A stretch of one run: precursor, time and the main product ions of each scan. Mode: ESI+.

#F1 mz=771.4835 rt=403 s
vs above 50% of base peak | 771.4799
m 4-15% | 133.0888, 177.1162, 247.2129, 291.2377, 471.3605
w below 4% | 89.0628, 181.0887, 123.0446, 166.0932, 165.0939, 144.0806, 197.0837, 137.0618, 769.4968, 267.1255, 237.1150, 768.9880, 209.0844, 251.1317, 195.1050, 255.1222, 365.1456, 131.0737, 769.4086, 427.2439, 188.1070, 102.0703, 221.1409, 472.3575, 139.0777, 768.4675, 768.0016, 223.0990, 121.0678, 451.2409

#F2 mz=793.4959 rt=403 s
vs above 50% of base peak | 793.4935
m 4-15% | 321.2471, 133.0895, 89.0619, 177.1172, 255.1276
w below 4% | 790.4809, 247.2110, 237.1126, 197.0815, 166.0945, 123.0829, 209.0837, 144.0801, 791.4919, 123.0455, 253.1495, 267.1295, 113.0621, 363.1927, 727.9567, 177.0961, 291.2356, 790.9707, 115.0789, 407.2172, 124.0854, 163.0761, 221.1252, 473.2461, 791.0253, 211.1016, 155.1076, 365.1421, 790.0101, 727.4491

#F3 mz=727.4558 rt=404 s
vs above 50% of base peak | 727.4529
m 4-15% | 133.0890, 365.1446, 89.0616, 123.0456
w below 4% | 166.0932, 177.1139, 291.2392, 385.1957, 123.0836, 724.4469, 723.9683, 383.1757, 181.0886, 209.0842, 223.1005, 724.9478, 237.1176, 725.4366, 255.1271, 121.0688, 247.2118, 369.1982, 137.0604, 407.2134, 197.0839, 295.1643, 311.1537, 147.0841, 124.0837, 253.1091, 279.1287, 351.1922, 267.1267, 177.0955, 137.0989

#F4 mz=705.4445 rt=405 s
vs above 50% of base peak | 705.4390
s 15-50% | 365.1463
m 4-15% | 366.1469, 133.0894, 247.2119, 89.0624
w below 4% | 181.0873, 702.4338, 177.1164, 701.9503, 166.0947, 123.0440, 123.0827, 291.2382, 702.9280, 193.0893, 407.2124, 144.0787, 113.0629, 451.2426, 121.0661, 495.2700, 329.1639, 221.1206, 97.0671, 197.0833, 703.4536, 163.0782, 209.0871, 341.1617, 363.2619, 255.1243, 165.0945, 137.0601, 137.0972, 367.1833

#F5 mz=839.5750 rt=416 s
vs above 50% of base peak | 839.5734
m 4-15% | 837.9682, 837.7178
w below 4% | 837.4643, 133.0869, 89.0590, 175.0428, 249.0993, 177.1116, 137.0593, 166.0899, 123.0421, 144.0771, 237.1090, 232.1302, 209.0800, 415.1952, 837.5405, 311.1469, 173.0657, 251.0926, 211.0951, 97.0646, 115.0760, 197.0751, 263.1159, 210.1180, 193.0578, 179.1023, 381.1948, 250.1005, 124.0795, 499.2516, 189.0554, 146.0918, 255.1190

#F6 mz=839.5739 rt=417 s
vs above 50% of base peak | 839.5735
w below 4% | 837.7190, 133.0861, 837.9752, 89.0596, 837.4684, 175.0420, 123.0415, 137.0581, 837.5596, 177.1119, 123.0800, 249.1005, 193.0829, 211.0954, 195.0990, 197.0781, 209.0794, 144.0781, 210.1152, 237.1098, 267.1255, 124.0811, 207.0962, 165.0903, 113.0595, 181.0851, 173.0632, 251.0900, 467.2346, 269.1358, 459.2258, 179.1039, 171.1025, 223.0951, 367.1713

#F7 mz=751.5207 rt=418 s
vs above 50% of base peak | 751.5208
w below 4% | 749.5021, 133.0863, 197.0785, 89.0603, 177.1113, 237.1104, 123.0413, 209.0824, 749.4114, 123.0812, 195.0992, 369.1931, 221.1510

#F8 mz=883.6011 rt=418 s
vs above 50% of base peak | 883.5999
w below 4% | 123.0821, 133.0863, 123.0415, 137.0577, 197.0785, 209.0808, 111.0798, 311.1464, 881.4286, 195.1022, 271.1166, 879.6388, 255.1190, 253.1376, 367.1751, 181.1250, 881.5940

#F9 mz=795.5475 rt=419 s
vs above 50% of base peak | 795.5471
w below 4% | 793.9346, 793.4447, 237.1110

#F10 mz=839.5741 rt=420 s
vs above 50% of base peak | 839.5739
w below 4% | 133.0867, 89.0597

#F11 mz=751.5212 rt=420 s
vs above 50% of base peak | 751.5205
w below 4% | 133.0863, 749.9181, 749.5032

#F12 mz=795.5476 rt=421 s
vs above 50% of base peak | 795.5475

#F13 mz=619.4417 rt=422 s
vs above 50% of base peak | 619.4417
w below 4% | 540.0089, 477.9911, 617.4258, 558.0196, 393.9728

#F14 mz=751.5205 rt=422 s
vs above 50% of base peak | 751.5212
w below 4% | 133.0857

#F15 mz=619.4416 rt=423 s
vs above 50% of base peak | 619.4418
w below 4% | 540.0081, 477.9925, 617.4268

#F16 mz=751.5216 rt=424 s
vs above 50% of base peak | 751.5211

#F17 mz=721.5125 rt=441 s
vs above 50% of base peak | 721.5120
w below 4% | 133.0866, 197.0796, 175.0454, 177.1147, 193.0856, 249.1004, 123.0436, 89.0594, 123.0817, 166.0907, 131.0717, 403.1953, 144.0785, 237.1119, 137.0593, 329.1573, 640.3615, 195.1006, 355.2829, 341.1631, 255.1197, 719.3586, 183.1019, 99.0439, 191.0699, 251.1249, 397.1849, 271.1162, 151.0761, 153.0916, 221.1427, 385.1894, 210.0826, 377.2672, 325.1699

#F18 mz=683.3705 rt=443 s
vs above 50% of base peak | 683.3680
m 4-15% | 596.3337, 596.8361, 133.0864, 175.0424, 173.0645, 249.0991, 89.0598
w below 4% | 597.3323, 177.1141, 144.0773, 123.0807, 137.0577, 209.0794, 123.0405, 189.0588, 166.0904, 188.1050, 176.0443, 197.0788, 193.0557, 355.2846, 250.0997, 193.0851, 223.0976, 221.1387, 680.4960, 251.0943, 251.1261, 211.0965, 97.0650, 131.0686, 267.1203, 237.1090, 113.0602, 181.0841

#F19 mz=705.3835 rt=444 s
vs above 50% of base peak | 705.3834
m 4-15% | 133.0861, 618.3478, 144.0778, 123.0420, 166.0914, 175.0443, 618.8500, 209.0792, 173.0642, 329.1586, 207.0974, 125.0613, 137.0584
w below 4% | 249.1043, 255.1208, 703.3606, 197.0809, 195.1006, 89.0600, 345.1579, 181.0863, 253.1068, 97.0653, 445.2374, 702.3754, 357.1536, 179.0693, 237.1107, 369.1889, 385.1913, 183.0650, 254.1440, 619.3505, 177.1146, 419.3128

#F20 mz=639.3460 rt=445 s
vs above 50% of base peak | 639.3430
m 4-15% | 175.0438, 552.3063, 89.0601, 552.8093, 173.0637, 133.0867, 209.0800, 249.1008
w below 4% | 177.1134, 144.0773, 553.3102, 191.0715, 181.0847, 156.0717, 189.0588, 176.0466, 197.0801, 177.0386, 123.0407, 295.1517, 147.0672, 166.0901, 237.1110, 341.1617, 131.0697, 247.1208, 193.0543, 251.1282, 221.1382, 195.1024, 193.0840, 113.0597, 369.2952, 636.8391, 636.3350

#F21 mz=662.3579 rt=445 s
vs above 50% of base peak | 662.3586
s 15-50% | 574.3226
m 4-15% | 574.8195, 177.1139, 175.0443, 133.0874, 173.0650, 89.0610, 137.0594, 97.0653, 255.1231, 181.0837, 197.0792, 237.1117, 123.0428, 329.1589, 123.0813, 166.0911, 209.0781, 153.0561, 660.7584, 188.1060, 195.1009, 191.0717, 211.0929
w below 4% | 575.3315, 113.0604, 249.0968, 345.1533, 341.1574, 223.0942, 251.0872, 659.3619, 253.1040, 311.1505, 144.0777

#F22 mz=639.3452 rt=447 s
vs above 50% of base peak | 639.3428
m 4-15% | 123.0426, 552.3076, 133.0870, 209.0798, 177.1137, 175.0453, 552.8074, 144.0777, 341.1587, 89.0602
w below 4% | 173.0647, 323.1488, 249.1037, 197.0812, 137.0582, 293.1389, 295.1573, 295.1185, 329.1577, 237.1118, 193.0845, 124.0821, 195.1007, 355.2868, 181.0818, 337.1627, 159.1187, 369.3008, 177.0907, 166.0909, 221.1454, 309.1341, 353.1617, 97.0641, 207.1019

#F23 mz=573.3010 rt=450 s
vs above 50% of base peak | 573.3038
s 15-50% | 255.1240, 123.0422, 237.1118, 329.1597, 181.0858
m 4-15% | 133.0869, 183.0624, 137.0586, 397.3531, 123.0830, 197.0795, 195.1002, 144.0787, 209.0800, 311.1531, 139.0759, 571.2737, 211.0959, 267.1270, 486.2737, 121.0645, 193.0854, 251.1256, 101.0619, 153.0505, 327.1420, 177.1119, 175.0432, 253.1434, 97.0646, 295.1542, 269.1381, 225.1130, 325.1616, 177.0879

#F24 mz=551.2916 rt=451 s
vs above 50% of base peak | 551.2905
s 15-50% | 123.0423, 137.0584, 131.0707
m 4-15% | 97.0642, 89.0598, 175.0436, 133.0875, 237.1143, 173.0650, 115.0760, 549.3586, 195.1014, 209.0788, 123.0815, 193.0872, 249.1095, 277.1396, 279.1232, 291.1217, 177.1136, 255.2328, 293.1400, 177.0902, 223.0967, 295.1572, 179.1060, 169.0876, 265.1053, 271.1183, 119.0866, 181.0847, 145.1033, 179.0702, 103.0762, 165.0919

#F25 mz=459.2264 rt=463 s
vs above 50% of base peak | 457.3539, 123.0426
s 15-50% | 123.0813, 209.0803, 181.0853, 197.0823, 139.0759, 255.1237, 193.0889, 137.0565, 165.0914, 269.1410, 169.0871, 237.1148, 459.2305, 177.0910
m 4-15% | 179.0700, 253.1410, 97.0655, 205.1260, 183.0633, 211.0965, 107.0841, 137.0983, 163.0762, 153.0922, 195.0986, 329.1642, 123.1154, 457.2439, 135.1191, 271.1168, 223.0975, 179.1098, 267.1594, 101.0617

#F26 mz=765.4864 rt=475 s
vs above 50% of base peak | 765.4822
m 4-15% | 131.0708, 209.0787, 181.0855, 123.0418, 729.4722, 137.0578, 197.0796, 123.0802, 133.0866, 403.2004, 183.0652, 237.1142, 255.1193, 311.1480, 223.0944, 283.1173, 295.1566, 369.1877, 211.0942, 179.0701, 381.1906, 235.1335, 417.2151, 763.4186, 387.2019, 385.1907, 459.2214, 363.1829, 99.0446, 177.1128
w below 4% | 425.2198, 443.2242, 115.0755, 762.5504, 177.0893

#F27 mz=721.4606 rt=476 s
vs above 50% of base peak | 721.4565
s 15-50% | 197.0788, 123.0420
m 4-15% | 131.0702, 209.0806, 237.1104, 137.0589, 255.1249, 381.1907, 195.1009, 193.0832, 719.5054, 211.0961, 415.1941, 329.1639, 295.1531, 343.1712, 685.4484, 357.1566, 385.1867, 269.1354, 239.0909, 89.0600, 271.1161, 325.1627, 157.1219, 251.1233, 253.1448, 397.1845, 403.1958, 181.0855, 341.1575, 719.3550, 685.9349, 99.0457, 139.0737

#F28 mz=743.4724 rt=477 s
vs above 50% of base peak | 743.4719
s 15-50% | 123.0423, 131.0718, 707.4545, 209.0799, 237.1121, 137.0578, 197.0789, 255.1239
m 4-15% | 181.0847, 195.0994, 367.1762, 385.1889, 329.1579, 283.1157, 311.1506, 323.1472, 179.0680, 193.0834, 239.0907, 267.1228, 441.2122, 211.0961, 437.2168, 381.1898, 295.1508, 341.1553, 399.2002, 153.0524, 251.1311, 741.4868, 271.1177, 397.1841, 413.1797, 707.9570, 383.1740

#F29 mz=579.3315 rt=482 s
vs above 50% of base peak | 262.9969, 180.9902
s 15-50% | 235.0012, 244.9872, 319.0573, 123.0424, 162.9808
m 4-15% | 323.1477, 263.9980, 123.0791, 216.9908, 209.0805, 137.0577, 181.0858, 219.0049, 237.1117, 329.1563, 193.0845, 223.0946, 152.9955, 239.1248, 295.1505, 183.0634, 393.1319, 449.1966, 237.0541, 311.1452, 97.0633, 309.1276, 133.0878, 291.0639, 325.1648, 113.0610, 199.0015, 577.3340, 277.1388

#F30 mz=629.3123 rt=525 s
vs above 50% of base peak | 123.0409, 329.1544, 209.0772, 181.0838, 197.0781, 137.0568
s 15-50% | 237.1069, 123.0786, 255.1184, 311.1451, 325.1605, 323.1468, 193.0845, 139.0732, 341.1534, 195.0976, 269.1364, 121.0619, 629.3162, 295.1492, 313.1584, 253.1050, 283.1170, 223.0903, 165.0892, 183.0600, 309.1669, 137.0977, 235.1299, 385.1855, 367.1729, 97.0639, 109.1008, 343.1687, 211.0928, 627.3227

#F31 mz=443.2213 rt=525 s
vs above 50% of base peak | 441.3696
s 15-50% | 123.0405, 123.0782, 237.1094, 255.1165, 179.0665
m 4-15% | 121.1004, 181.0819, 287.2370, 197.0765, 179.1032, 177.0866, 165.0886, 137.0557, 139.0741, 109.0998, 121.0624, 95.0840, 109.0625, 183.0625, 193.0798, 251.1214, 295.1502, 133.1007, 195.0972, 113.0579, 443.2217, 135.1150, 135.0773, 223.0891, 177.1606, 97.0644, 107.0843, 137.1310, 81.0697, 147.1165

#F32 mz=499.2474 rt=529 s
vs above 50% of base peak | 123.0409
s 15-50% | 237.1066, 181.0828, 255.1176, 295.1504, 123.0787, 193.0817, 251.1238, 209.0759, 197.0768, 195.0994, 223.0946, 179.1038, 137.0567, 499.2492, 183.0617, 139.0737, 121.0638, 179.0666, 177.0874, 235.1324, 497.2612, 97.0649, 309.1648, 253.1038, 239.0866, 267.1185, 283.1168, 211.0942, 279.1182
m 4-15% | 251.0898, 311.1439, 109.0992, 191.0656, 253.1410, 369.1889

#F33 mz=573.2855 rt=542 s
vs above 50% of base peak | 123.0413, 255.1184, 197.0777, 329.1560, 181.0822, 237.1084, 123.0797
s 15-50% | 137.0559, 195.0987, 295.1507, 573.2912, 311.1451, 313.1578, 179.1017, 571.3024, 323.1422, 223.0933, 209.0766, 97.0641, 139.0736, 269.1324, 165.0872, 327.1417, 253.1398, 211.0928, 267.1169, 325.1620, 177.0889, 193.0822, 571.4377, 123.1158, 283.1126, 293.1352, 251.1247, 95.0852, 183.0646

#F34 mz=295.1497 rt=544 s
vs above 50% of base peak | 237.1070, 179.0667
s 15-50% | 123.0798, 295.1506, 293.1319, 195.0979, 109.1002, 123.0410
m 4-15% | 163.0731, 235.0944, 137.0952, 121.0988, 133.0993, 181.0817, 105.0681, 109.0638, 145.1018, 207.0991, 163.1116, 137.0551, 223.0960, 95.0838, 175.1112, 123.1166, 238.1136, 219.1349, 293.1731, 161.1317, 139.0748, 135.0802, 179.1061, 153.0527, 135.1162, 161.0939, 149.1341, 159.0849

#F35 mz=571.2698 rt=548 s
vs above 50% of base peak | 123.0401, 181.0821, 137.0557
s 15-50% | 123.0791, 237.1083, 329.1556, 255.1205, 193.0827, 195.0978, 311.1440, 209.0786, 197.0766, 313.1595, 325.1592, 267.1188, 295.1468, 569.2875, 179.0681, 183.0614, 139.0725, 223.0905, 121.0600, 221.1135, 235.1314, 179.1041, 271.1125, 251.1245, 281.1346, 253.1018, 309.1631, 297.1276, 295.1118, 369.1848, 109.1007, 249.1106, 269.1390

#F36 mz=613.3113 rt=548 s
vs above 50% of base peak | 123.0412, 237.1076, 137.0566, 197.0766, 209.0786, 295.1490, 311.1429, 329.1565
s 15-50% | 181.0801, 323.1463, 235.1297, 341.1553, 123.0800, 251.1230, 211.0898, 611.3065, 309.1283, 309.1648, 223.0910, 313.1599, 610.3360, 179.0661, 97.0637, 253.1003, 613.3169, 193.0818, 353.1561, 267.1200, 339.1393, 179.1025, 351.1777, 255.1170, 253.1400, 177.0872, 367.1730, 191.0659

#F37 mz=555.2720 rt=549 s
vs above 50% of base peak | 123.0405, 237.1071, 181.0826, 123.0788, 295.1495
s 15-50% | 235.1306, 221.1153, 323.1450, 137.0944, 197.0770, 195.0975, 109.1007, 223.0922, 311.1457, 553.2925, 309.1632, 313.1591, 267.1167, 97.0626, 179.1039, 555.2733, 293.1318, 121.0996, 279.1191, 209.0750, 253.1012, 309.1304, 295.1164, 179.0674, 193.0804, 121.0619, 251.1225, 139.0728, 183.0624, 255.1176, 137.0559

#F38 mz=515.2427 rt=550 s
vs above 50% of base peak | 123.0409, 197.0763, 255.1189, 181.0825, 237.1082, 137.0557
s 15-50% | 209.0773, 195.0982, 283.2615, 123.0804, 256.2627, 513.2623, 193.0833, 253.1369, 223.0930, 97.0644, 313.1599, 311.1459, 169.0872, 235.1293, 325.1621, 267.1180, 111.0803, 251.1253, 137.0942, 297.1252, 177.0877, 179.1034, 139.0742, 93.0686, 179.0668, 211.0930, 253.1050, 257.2662, 153.0887, 99.0430

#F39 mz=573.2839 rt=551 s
vs above 50% of base peak | 329.1548, 123.0403, 123.0793, 571.4636, 181.0825, 137.0562, 197.0788
s 15-50% | 255.1190, 295.1501, 311.1463, 313.1588, 237.1081, 193.0819, 139.0736, 195.0994, 97.0637, 267.1183, 253.1039, 179.0660, 209.0757, 223.0933, 269.1327, 165.0496, 309.1288, 211.0910, 99.0443, 571.3006, 138.0618, 251.1231, 383.1956, 325.1662, 239.0852, 323.1451, 573.2860, 113.0590, 515.4421

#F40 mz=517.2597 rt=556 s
vs above 50% of base peak | 515.4413, 181.0829, 123.0410, 123.0794
s 15-50% | 255.1181, 197.0776, 195.0988, 137.0570, 515.3632, 209.0779, 237.1066, 179.1058, 271.1139, 97.0637, 137.0950, 253.1037, 109.1004, 121.1007, 223.0931, 253.1374, 183.0630
m 4-15% | 251.1256, 269.1343, 149.0963, 115.0734, 139.0750, 515.2873, 297.1332, 267.1224, 311.1452, 179.0655, 135.0798, 169.0857, 165.0518, 235.1282, 309.1622

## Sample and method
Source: Homo sapiens
Mass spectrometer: maXis
Run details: material: feces (swab extract); method: C18 RP-UHPLC, positive ESI, Bruker maXis Impact HD; extract: 90% ethanol, resuspended in 50% methanol
Dataset: feeding study
Tags: human, fecal, swab wash test
